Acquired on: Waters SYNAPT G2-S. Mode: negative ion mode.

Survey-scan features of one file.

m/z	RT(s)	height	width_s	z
578.865	580	3.5e2	48	-
332.845	580	3.4e2	40	-
195.905	580	3.4e2	25	-
750.794	580	3.3e2	48	-
784.739	580	2.9e2	25	-
160.935	580	2.6e2	32	-
237.945	580	2.4e2	25	-
142.995	580	2.2e2	28	-
185.007	580	2.2e2	25	-
716.749	580	1.7e2	48	-
841.768	580	1.4e2	32	-
238.835	584	1.4e3	43	-
426.832	584	7.8e2	48	-
562.807	584	5.3e2	68	-
416.872	584	5.1e2	40	-
630.794	584	4.3e2	76	-
662.828	584	4.2e2	48	-
746.703	584	3.4e2	25	-
834.753	584	3.3e2	60	1
808.669	584	2.6e2	28	-
756.742	584	2.4e2	65	-
600.787	584	2.4e2	20	-
794.705	584	2.1e2	37	-
706.724	584	1.9e2	28	-
358.845	589	8.7e2	53	-
494.820	589	8.0e2	52	-
510.792	589	4.8e2	32	-
294.829	589	3.4e2	96	-
453.924	589	3.3e2	60	-
792.854	589	2.9e2	56	-
477.196	589	2.6e2	28	-
196.869	589	2.4e2	48	-
594.749	589	2.4e2	48	-
264.965	589	2.0e2	64	-
546.836	592	4.2e2	56	-
646.766	592	4.1e2	44	-
814.690	592	3.9e2	89	-
239.835	592	3.4e2	56	-
332.841	592	3.3e2	48	-
606.869	592	3.0e2	41	-
348.882	592	2.8e2	40	-
239.068	592	1.9e2	33	-
798.714	597	5.3e2	52	-
390.877	597	5.3e2	28	-
290.859	597	5.1e2	81	-
474.839	597	4.8e2	56	-
782.739	597	4.7e2	56	-
280.898	597	3.2e2	104	-
830.661	597	2.9e2	35	-
364.859	597	2.8e2	109	-
730.813	597	2.7e2	56	-
537.884	597	2.3e2	93	-
431.192	600	1.5e3	48	-
200.859	600	1.4e3	81	-
206.897	600	1.2e3	65	-
568.826	600	9.1e2	45	-
306.822	600	8.4e2	56	1
222.840	600	7.6e2	61	-
157.012	600	6.7e2	53	-
746.787	600	6.2e2	32	-
714.757	600	4.9e2	56	-
142.929	600	4.0e2	20	-
846.704	600	3.5e2	40	-
570.828	600	2.8e2	92	-
416.804	600	2.8e2	41	-
254.809	600	2.6e2	15	-
664.826	600	1.6e2	40	-
788.752	604	4.9e2	80	-
312.834	604	4.8e2	32	-
198.865	604	3.4e2	35	-
804.727	604	3.1e2	48	-
724.868	604	3.0e2	65	-
822.713	604	3.0e2	64	-
684.745	604	2.4e2	28	-
668.758	604	2.4e2	76	-
696.775	604	2.0e2	25	-
686.743	604	1.4e2	45	-
730.722	612	3.3e2	60	-
146.922	612	2.1e2	96	-
333.134	617	1.1e3	25	-
682.804	617	1.6e2	48	-
376.904	620	4.4e2	68	-
846.718	620	4.2e2	28	-
684.726	620	2.5e2	28	-
444.890	620	2.5e2	112	-
510.881	625	5.6e2	80	-
201.858	625	4.0e2	81	-
638.817	625	3.7e2	53	-
544.823	625	3.6e2	56	-
538.880	625	2.3e2	61	-
840.737	625	2.1e2	61	-
294.182	625	1.9e2	28	-
230.901	625	1.8e2	25	-
600.765	625	1.6e2	44	-
614.815	625	1.3e2	41	-
128.929	628	7.0e2	128	-
678.802	628	6.3e2	64	-
212.910	628	5.5e2	73	-
788.772	628	4.6e2	28	-
201.860	628	3.6e2	44	-
